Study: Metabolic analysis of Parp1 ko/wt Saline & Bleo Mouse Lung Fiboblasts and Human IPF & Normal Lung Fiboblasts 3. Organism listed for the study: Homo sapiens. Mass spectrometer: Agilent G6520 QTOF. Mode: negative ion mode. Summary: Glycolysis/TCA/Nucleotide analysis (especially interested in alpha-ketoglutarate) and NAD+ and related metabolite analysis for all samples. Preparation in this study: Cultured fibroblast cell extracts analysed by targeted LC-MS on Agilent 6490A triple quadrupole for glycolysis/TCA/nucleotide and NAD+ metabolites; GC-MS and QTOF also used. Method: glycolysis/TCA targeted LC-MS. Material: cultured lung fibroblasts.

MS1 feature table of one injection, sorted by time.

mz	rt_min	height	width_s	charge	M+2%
195.051	13.85	1.2e3	28	-	-
181.006	13.85	1.1e3	22	-	-
171.134	13.85	9.8e2	19	-	-
256.850	13.85	7.7e2	8	-	-
303.231	13.90	6.9e2	48	-	-
121.031	13.92	9.8e2	34	-	-
581.956	13.92	8.0e2	51	-	-
283.069	13.92	6.9e2	8	-	-
1008.008	13.94	7.4e2	30	-	-
241.216	13.95	1.3e3	77	-	-
249.035	13.95	1.2e3	8	-	-
298.997	13.95	1.1e3	10	-	-
227.100	13.95	9.8e2	22	-	-
978.976	13.95	7.7e2	67	-	-
728.993	13.95	6.8e2	30	-	-
150.887	13.95	6.6e2	10	-	-
256.848	13.95	6.5e2	4	-	-
208.934	13.99	1.1e3	25	-	-
1005.976	13.99	7.8e2	16	-	-
288.905	14.04	7.0e2	24	-	-
146.100	14.04	6.1e2	43	-	-
181.009	14.05	1.1e3	32	-	-
173.101	14.05	9.1e2	6	-	-
131.084	14.05	7.9e2	22	-	-
253.214	14.07	9.1e2	11	-	-
258.848	14.07	6.2e2	15	-	-
285.101	14.09	9.0e2	5	-	-
939.999	14.09	6.5e2	33	-	-
171.100	14.12	7.3e2	45	-	-
1005.963	14.14	7.5e2	7	-	-
134.895	14.15	9.9e2	99	-	-
150.885	14.15	6.9e2	18	-	-
176.047	14.17	8.1e2	15	-	-
391.018	14.19	6.1e2	13	-	-
223.019	14.20	1.4e3	16	-	-
203.057	14.20	7.9e2	15	-	-
134.899	14.20	5.8e2	7	-	-
171.134	14.22	9.3e2	7	-	-
173.104	14.22	6.4e2	18	-	-
279.233	14.22	6.2e2	27	-	-
94.980	14.22	5.8e2	12	-	-
249.030	14.25	1.6e3	12	-	-
200.888	14.25	5.8e2	23	-	-
111.019	14.27	1.4e3	14	-	-
199.168	14.27	6.8e2	30	-	-
256.848	14.27	6.2e2	13	-	-
227.198	14.29	1.0e3	11	-	-
193.050	14.29	8.7e2	10	-	-
274.051	14.29	6.3e2	32	-	-
387.022	14.30	6.1e2	11	-	-
909.057	14.30	6.1e2	18	-	-
984.004	14.32	1.4e3	70	-	-
235.178	14.32	6.5e2	14	-	-
156.987	14.32	5.9e2	9	-	-
305.020	14.34	1.1e3	24	-	-
152.882	14.34	6.6e2	52	-	-
288.910	14.34	6.6e2	19	-	-
198.963	14.34	6.4e2	16	-	-
299.003	14.37	9.9e2	22	-	-
195.810	14.37	6.0e2	17	-	-
195.047	14.39	8.5e2	14	-	-
129.092	14.39	7.0e2	21	-	-
121.031	14.40	1.1e3	20	-	-
581.957	14.40	6.9e2	13	-	-
1007.995	14.40	5.9e2	30	-	-
253.216	14.45	7.7e2	48	-	-
286.910	14.49	1.5e3	34	-	-
121.034	14.49	8.5e2	23	-	-
195.050	14.50	9.6e2	14	-	-
116.072	14.50	7.2e2	10	-	-
197.807	14.50	7.2e2	18	-	-
235.179	14.50	6.5e2	23	-	-
208.933	14.52	1.7e3	36	-	-
288.906	14.54	8.1e2	8	-	-
259.111	14.55	7.9e2	17	-	-
261.058	14.57	1.2e3	117	-	-
285.101	14.57	8.4e2	13	-	-
234.920	14.57	6.0e2	15	-	-
909.055	14.59	7.4e2	30	-	-
88.039	14.59	5.8e2	16	-	-
210.929	14.60	8.5e2	16	-	-
325.014	14.60	8.1e2	11	-	-
269.926	14.62	6.8e2	9	-	-
208.069	14.62	5.9e2	24	-	-
487.285	14.62	5.8e2	16	-	-
133.033	14.64	1.3e3	18	-	-
115.003	14.65	1.3e3	19	-	-
856.979	14.65	7.7e2	102	-	-
211.969	14.67	1.7e3	14	-	-
191.984	14.67	1.1e3	12	-	-
88.041	14.69	7.7e2	8	-	-
581.957	14.69	6.7e2	16	-	-
807.989	14.70	1.6e3	259	-	-
287.048	14.70	1.5e3	12	-	-
173.102	14.70	8.2e2	11	-	-
305.025	14.70	7.2e2	18	-	-
279.233	14.70	6.4e2	18	-	-
283.945	14.70	6.2e2	7	-	-
323.045	14.72	1.1e3	7	-	-
345.027	14.75	1.0e3	5	-	-
317.035	14.75	7.8e2	12	-	-
132.134	14.75	5.9e2	17	-	-
417.005	14.77	7.7e2	8	-	-
339.023	14.79	7.9e2	15	-	-
208.021	14.80	7.5e2	13	-	-
228.046	14.82	1.5e3	9	-	-
241.959	14.84	1.2e3	30	-	-
317.077	14.84	8.2e2	8	-	-
578.019	14.84	5.8e2	12	-	-
722.057	14.85	1.1e3	19	-	-
1010.023	14.85	9.4e2	85	-	-
332.056	14.85	7.1e2	17	-	-
315.241	14.85	6.5e2	9	-	-
853.116	14.89	1.5e3	15	1	-
333.050	14.89	6.7e2	13	-	-
984.011	14.90	1.3e3	16	-	-
285.101	14.90	7.8e2	25	-	-
333.056	14.90	6.7e2	14	-	-
211.000	14.90	6.6e2	20	-	-
228.047	14.92	1.6e3	11	-	-
528.078	14.92	1.0e3	18	-	-
544.051	14.92	8.1e2	11	-	-
221.977	14.92	6.8e2	9	-	-
562.033	14.94	9.1e2	22	-	-
299.000	14.94	8.0e2	8	-	-
354.038	14.95	6.1e2	12	-	-
219.977	14.97	1.1e3	15	-	-
250.031	14.97	9.3e2	26	-	-
299.005	14.99	8.9e2	28	-	-
176.043	14.99	6.8e2	23	-	-
576.028	15.00	8.0e2	21	-	-
129.088	15.00	5.9e2	25	-	-
691.974	15.02	1.6e3	247	-	-
253.217	15.02	1.2e3	19	-	-
755.985	15.02	9.7e2	11	-	-
1080.009	15.02	9.0e2	366	-	-
882.023	15.02	7.7e2	66	-	-
305.021	15.02	6.3e2	20	-	-
193.053	15.04	7.8e2	59	-	-
208.020	15.05	5.8e2	17	-	-
982.290	15.07	1.1e3	11	-	-
261.060	15.07	1.0e3	14	-	-
192.958	15.07	7.4e2	29	-	-
171.136	15.07	7.3e2	7	-	-
145.096	15.12	1.4e3	26	-	-
160.061	15.12	1.1e3	20	-	-
130.089	15.12	9.8e2	11	-	-
325.014	15.14	8.8e2	13	-	-
957.504	15.14	6.3e2	30	-	-
143.106	15.17	1.1e3	16	-	-
171.101	15.19	7.2e2	40	-	-
1007.981	15.19	6.1e2	10	-	-
129.092	15.19	6.1e2	8	-	-
261.057	15.20	1.4e3	67	-	-
958.512	15.20	1.3e3	49	1	-
259.128	15.20	9.5e2	17	-	-
235.178	15.20	6.6e2	19	-	-
116.970	15.22	1.6e3	41	-	-
904.970	15.22	9.5e2	7	-	-
279.232	15.22	6.2e2	33	-	-
223.021	15.22	6.2e2	23	-	-
285.098	15.24	8.8e2	12	-	-
315.085	15.24	8.2e2	6	-	-
984.003	15.25	1.4e3	23	-	-
227.201	15.25	7.7e2	23	-	-
92.928	15.32	9.2e2	29	-	-
223.016	15.32	6.3e2	4	-	-
96.969	15.37	1.1e3	15	-	-
305.021	15.37	7.4e2	36	-	-
220.031	15.39	1.3e3	22	-	-
215.032	15.39	1.2e3	26	-	-
182.058	15.40	1.2e3	20	-	-
94.925	15.40	7.1e2	26	-	-
243.079	15.42	8.2e2	10	-	-
176.045	15.42	7.4e2	11	-	-
244.063	15.42	7.1e2	13	-	-
339.031	15.42	6.3e2	9	-	-
197.805	15.44	6.6e2	39	-	-
882.016	15.44	5.8e2	9	-	-
122.984	15.47	9.1e2	10	-	-
911.458	15.49	6.4e2	24	2	-
169.045	15.49	6.0e2	22	-	-
261.059	15.52	1.4e3	8	-	-
284.267	15.52	1.2e3	90	-	-
143.106	15.52	8.4e2	15	-	-
241.217	15.54	1.2e3	85	-	-
882.026	15.54	6.9e2	28	-	-
121.032	15.55	7.6e2	51	-	-
1063.009	15.57	8.2e2	8	-	-
274.052	15.59	9.8e2	28	-	-
152.936	15.59	8.6e2	26	-	-
989.002	15.59	6.0e2	7	-	-
269.243	15.59	5.9e2	18	-	-
1046.004	15.60	5.8e2	34	-	-
215.029	15.62	7.8e2	11	-	-
959.978	15.64	1.2e3	5	-	-
174.953	15.64	8.2e2	16	-	-
303.232	15.64	6.2e2	21	-	-
116.969	15.65	1.4e3	35	-	-
470.252	15.65	9.6e2	22	-	-
470.257	15.67	8.4e2	8	-	-
174.989	15.67	6.3e2	23	-	-
984.003	15.69	1.0e3	14	-	-
299.004	15.69	7.4e2	33	-	-
209.934	15.70	6.0e2	15	-	-
245.112	15.72	8.2e2	11	-	-
116.072	15.72	6.8e2	23	-	-
250.977	15.72	6.1e2	23	-	-
339.029	15.75	7.3e2	32	-	-
258.919	15.75	7.1e2	24	-	-
234.925	15.75	7.0e2	19	-	-
227.203	15.75	6.9e2	10	-	-
327.015	15.77	6.7e2	16	-	-
325.021	15.79	1.1e3	14	-	-
134.893	15.80	7.7e2	26	-	-
284.270	15.82	9.0e2	6	-	-
156.990	15.82	6.2e2	11	-	-
755.981	15.84	1.1e3	263	-	-
487.280	15.84	9.0e2	6	1	71
984.009	15.87	1.2e3	25	-	-
171.101	15.87	7.9e2	30	-	-
215.033	15.87	7.0e2	15	-	-
192.956	15.87	6.7e2	9	-	-
284.264	15.90	8.9e2	9	-	-
1063.019	15.90	6.8e2	27	-	-
199.966	15.94	1.3e3	16	-	-
310.102	15.94	1.2e3	15	-	-
176.044	15.94	7.2e2	50	-	-
269.072	15.94	6.0e2	6	-	-
203.068	15.95	9.1e2	14	-	-
140.119	15.95	6.1e2	15	-	-
303.012	15.97	1.7e3	9	-	-
343.090	15.99	1.5e3	14	-	-
213.943	15.99	1.3e3	14	-	-
984.001	16.00	1.6e3	49	-	-
325.017	16.00	1.2e3	67	-	-
318.989	16.00	8.7e2	6	-	-
281.030	16.02	1.7e3	13	-	-
487.281	16.02	8.6e2	9	-	-
156.987	16.02	6.1e2	14	-	-
215.029	16.02	5.9e2	6	-	-
121.030	16.04	8.7e2	14	-	-
248.042	16.04	7.5e2	20	-	-
856.975	16.04	6.3e2	6	-	-
241.058	16.05	1.3e3	16	-	-
142.018	16.05	7.1e2	19	-	-
342.072	16.07	1.2e3	10	-	-
467.116	16.07	6.3e2	5	-	-
154.027	16.09	1.4e3	22	-	-
223.020	16.09	7.3e2	48	-	-
305.023	16.09	6.3e2	12	-	-
339.027	16.09	6.1e2	8	-	-
197.807	16.10	8.0e2	20	-	-
299.005	16.10	6.5e2	15	-	-
290.098	16.12	1.2e3	7	-	-
242.076	16.14	1.3e3	20	-	-
342.067	16.14	9.6e2	16	-	-
274.049	16.17	9.4e2	27	-	-
1010.029	16.17	7.1e2	7	-	-
263.047	16.17	6.3e2	28	-	-
171.038	16.20	5.8e2	5	-	-
274.053	16.22	9.8e2	11	-	-
258.039	16.22	9.1e2	14	-	-
173.956	16.22	7.3e2	21	-	-
693.970	16.22	6.6e2	25	-	-
288.908	16.24	1.5e3	36	-	-
258.037	16.24	8.9e2	8	-	-
234.924	16.25	1.1e3	8	-	-
260.022	16.25	7.8e2	11	-	-
958.514	16.25	6.6e2	25	-	-
339.033	16.25	5.9e2	20	-	-
258.918	16.29	8.1e2	26	-	-
248.041	16.30	8.1e2	19	-	-
621.328	16.34	8.0e2	16	-	-
345.086	16.34	6.0e2	15	-	-
909.053	16.35	6.0e2	65	-	-
233.922	16.37	9.7e2	22	-	-
253.217	16.37	7.2e2	31	-	-
157.125	16.39	1.3e3	15	-	-
121.031	16.39	8.7e2	31	-	-
470.257	16.39	8.2e2	17	-	-
235.179	16.40	6.1e2	52	-	-
199.166	16.40	5.8e2	17	-	-
856.978	16.42	9.6e2	30	-	-
299.001	16.42	7.7e2	24	-	-
274.053	16.44	6.9e2	9	-	-
442.114	16.47	7.4e2	13	-	-
256.238	16.49	1.5e3	14	-	-
171.100	16.49	8.0e2	28	-	-
379.214	16.49	6.6e2	10	-	-
261.060	16.52	1.5e3	33	-	-
581.953	16.52	1.2e3	10	-	-
171.137	16.52	1.0e3	31	-	-
177.033	16.52	1.0e3	29	-	-
940.001	16.52	9.8e2	10	-	-
978.975	16.52	9.7e2	140	-	-
1010.021	16.52	9.0e2	52	-	-
728.995	16.52	8.7e2	21	-	-
387.015	16.52	8.5e2	9	-	-
603.955	16.52	6.9e2	6	-	-
1046.005	16.52	6.8e2	14	-	-
989.012	16.52	6.0e2	29	-	-
303.233	16.52	5.9e2	26	-	-
657.123	16.54	1.4e3	15	-	-
160.006	16.54	1.1e3	15	-	-
281.247	16.55	1.0e3	42	-	-
258.921	16.55	9.5e2	38	-	-
288.066	16.57	1.5e3	12	-	-
673.094	16.57	1.2e3	14	1	-
260.088	16.57	1.0e3	19	-	-
403.985	16.57	9.9e2	23	-	-
197.056	16.57	7.8e2	8	-	-
497.167	16.57	6.7e2	14	-	-
210.088	16.57	6.2e2	13	-	-
228.098	16.59	1.6e3	10	-	-
346.029	16.59	1.3e3	21	-	-
143.106	16.59	9.0e2	20	-	-
307.237	16.59	7.0e2	9	-	-
387.023	16.59	5.8e2	18	-	-
145.059	16.60	9.6e2	14	-	-
366.028	16.60	6.8e2	15	-	-
343.209	16.60	5.8e2	19	-	-
241.216	16.62	1.1e3	16	-	-
285.100	16.62	8.0e2	34	-	-
318.077	16.64	1.0e3	13	-	-
284.266	16.64	9.3e2	13	-	-
173.955	16.64	6.4e2	8	-	-
658.124	16.64	6.1e2	9	-	-
388.014	16.65	1.0e3	21	-	-
248.077	16.65	9.2e2	8	-	-
345.079	16.65	7.0e2	12	-	-
116.966	16.69	8.1e2	8	-	-
243.095	16.69	7.0e2	12	-	-
228.099	16.70	8.1e2	7	-	-
1029.438	16.70	6.7e2	15	-	-
174.989	16.70	6.5e2	13	-	-
143.103	16.72	7.8e2	7	-	-
199.170	16.72	7.0e2	16	-	-
315.178	16.74	7.9e2	16	-	-
958.395	16.74	7.7e2	11	1	-
318.072	16.75	9.0e2	21	-	-
325.016	16.77	1.1e3	10	-	-
130.086	16.77	8.3e2	53	-	-
173.958	16.77	7.1e2	9	-	-
667.188	16.80	1.5e3	16	1	-
197.807	16.80	6.4e2	39	-	-
330.059	16.80	6.1e2	5	-	-
143.106	16.82	8.6e2	156	-	-
168.043	16.82	6.4e2	19	-	-
229.084	16.82	6.3e2	11	-	-
487.284	16.84	1.1e3	56	-	-
174.954	16.84	7.5e2	69	-	-
134.892	16.85	1.2e3	21	-	-
227.200	16.85	8.6e2	92	-	-
325.020	16.85	7.4e2	20	-	-
176.047	16.85	6.1e2	8	-	-
882.022	16.85	5.8e2	58	-	-
261.058	16.87	1.1e3	12	-	-
176.984	16.87	1.1e3	38	-	-
193.051	16.87	7.2e2	31	-	-
136.935	16.89	7.6e2	31	-	-
470.252	16.89	6.2e2	23	-	-
253.213	16.89	6.0e2	4	-	-
121.032	16.90	7.2e2	36	-	-
1007.994	16.92	7.0e2	168	-	-
174.991	16.92	6.1e2	8	-	-
258.920	16.94	9.4e2	39	-	-
339.029	16.94	5.9e2	7	-	-
234.919	16.95	6.3e2	7	-	-
233.921	16.95	6.0e2	19	-	-
145.059	16.97	6.9e2	6	-	-
199.072	16.99	6.8e2	13	-	-
129.092	16.99	6.0e2	25	-	-
245.109	17.00	1.5e3	7	-	-
171.102	17.00	7.6e2	27	-	-
267.091	17.02	1.3e3	12	-	-
176.986	17.02	8.9e2	9	-	-
364.886	17.02	5.9e2	22	-	-
528.165	17.04	1.7e3	16	1	-
284.124	17.04	1.0e3	11	-	-
136.931	17.05	6.5e2	14	-	-
174.988	17.05	6.3e2	5	-	-
299.004	17.07	7.7e2	42	-	-
234.923	17.07	7.3e2	12	-	-
157.122	17.09	1.5e3	51	-	-
232.011	17.09	1.0e3	15	-	-
145.057	17.09	8.1e2	5	-	-
272.092	17.09	7.9e2	14	-	-
487.288	17.09	7.4e2	22	-	-
130.049	17.09	6.8e2	9	-	-
260.091	17.09	6.5e2	8	-	-
351.100	17.10	1.1e3	16	-	-
239.056	17.10	9.0e2	9	-	-
192.018	17.10	7.2e2	13	-	-
253.216	17.10	6.1e2	15	-	-
78.959	17.12	1.4e3	13	-	-
376.050	17.12	7.1e2	10	-	-
310.108	17.12	6.2e2	14	-	-
285.102	17.14	1.1e3	30	-	-
369.068	17.14	9.7e2	15	-	-
